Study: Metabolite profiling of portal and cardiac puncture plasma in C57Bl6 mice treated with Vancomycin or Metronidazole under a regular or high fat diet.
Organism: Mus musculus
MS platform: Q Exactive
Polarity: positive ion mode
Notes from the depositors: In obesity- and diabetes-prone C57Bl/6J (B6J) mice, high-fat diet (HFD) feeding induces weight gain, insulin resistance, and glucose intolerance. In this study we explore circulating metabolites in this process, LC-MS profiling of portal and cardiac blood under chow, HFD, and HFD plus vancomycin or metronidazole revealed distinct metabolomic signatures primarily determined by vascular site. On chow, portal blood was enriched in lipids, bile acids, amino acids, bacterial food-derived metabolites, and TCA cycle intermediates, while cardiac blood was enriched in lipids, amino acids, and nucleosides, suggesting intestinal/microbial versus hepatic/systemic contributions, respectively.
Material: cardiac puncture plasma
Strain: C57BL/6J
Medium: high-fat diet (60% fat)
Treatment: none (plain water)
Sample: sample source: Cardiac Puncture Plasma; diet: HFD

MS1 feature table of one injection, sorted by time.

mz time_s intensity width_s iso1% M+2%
279.111 105 4.8e5 4 - -
246.168 105 4.4e5 5 - -
325.197 105 3.5e5 3 - -
386.206 105 3.3e5 3 - -
174.148 105 2.8e5 3 - -
102.091 105 2.7e5 2 - -
508.204 105 2.5e5 3 - -
602.582 105 2.3e5 3 - -
608.593 105 2.3e5 2 - -
217.142 105 1.9e5 2 - -
327.250 105 1.7e5 2 - -
287.219 105 1.6e5 2 - -
418.240 106 2.6e6 3 24 -
461.271 106 2.3e6 3 19 -
360.235 106 1.1e6 5 20 -
406.277 106 1.0e6 2 20 -
389.286 106 6.9e5 3 27 -
371.276 106 6.6e5 3 28 -
237.147 106 4.9e5 3 - -
631.234 106 3.2e5 3 - -
423.195 106 3.1e5 4 - -
397.181 106 2.6e5 1 - -
401.338 106 2.4e5 2 - -
238.178 106 2.3e5 3 - -
242.173 106 2.0e5 3 - -
560.229 106 1.9e5 3 - -
309.204 106 1.8e5 5 - -
91.054 106 1.7e5 5 - -
404.224 106 2.3e6 3 27 -
432.189 106 1.9e6 3 31 -
469.237 106 1.1e6 4 25 -
378.209 106 1.0e6 3 20 -
483.253 106 1.0e6 4 - -
371.240 106 1.0e6 2 20 -
361.183 106 6.6e5 3 - -
218.137 106 6.5e5 9 - -
357.224 106 4.7e5 4 - -
315.131 106 4.7e5 5 - -
594.577 106 4.5e5 2 - -
490.301 106 3.1e5 2 - -
419.177 106 2.7e5 4 - -
274.082 106 2.3e5 2 - -
343.126 106 2.0e5 3 - -
447.255 106 1.4e6 3 20 -
178.085 106 5.1e5 3 - -
228.158 106 4.8e5 3 - -
364.230 106 3.4e5 6 - -
253.178 106 2.6e5 4 - -
203.127 106 2.5e5 4 - -
269.209 106 2.3e5 3 - -
138.054 106 1.7e5 3 - -
332.204 106 4.7e5 3 - -
392.261 106 4.4e5 3 - -
375.235 106 4.4e5 4 - -
304.173 106 3.9e5 8 - -
139.111 106 2.8e5 3 - -
255.194 106 2.5e5 2 - -
195.137 106 2.4e5 4 - -
306.225 106 2.1e5 2 - -
210.148 106 2.1e5 3 - -
357.261 107 7.1e5 3 - -
375.271 107 6.4e5 3 - -
149.095 107 6.2e5 7 - -
273.204 107 3.9e5 3 - -
364.193 107 3.2e5 3 - -
318.188 107 3.0e5 5 - -
242.181 107 2.8e5 4 - -
476.282 107 2.7e5 2 - -
210.111 107 2.6e5 2 - -
132.044 107 2.4e5 5 - -
295.188 107 2.4e5 2 - -
333.188 107 2.2e5 1 - -
274.163 107 1.9e5 2 - -
272.184 107 1.8e5 3 - -
347.167 107 1.8e5 2 - -
115.075 107 2.0e6 3 - -
415.231 107 1.7e6 7 - -
417.281 107 8.7e5 5 - -
390.209 107 8.5e5 3 28 -
413.227 107 5.4e5 3 - -
350.215 107 5.3e5 3 - -
666.633 107 4.8e5 3 - -
355.222 107 3.9e5 3 - -
454.169 107 2.9e5 5 - -
83.616 107 2.6e5 1 - -
307.188 107 2.1e5 2 - -
473.271 107 1.8e5 2 - -
276.215 107 7.3e5 5 - -
641.255 107 4.6e5 6 - -
327.214 107 3.7e5 4 - -
341.229 107 2.3e5 5 - -
640.616 107 2.2e5 3 - -
336.199 107 2.1e5 2 - -
423.210 107 2.0e5 3 - -
566.546 107 1.8e5 2 - -
125.095 108 2.6e6 3 8 -
241.178 108 1.5e6 5 - -
387.199 108 9.3e5 3 23 -
455.221 108 7.3e5 2 - -
376.193 108 5.9e5 2 - -
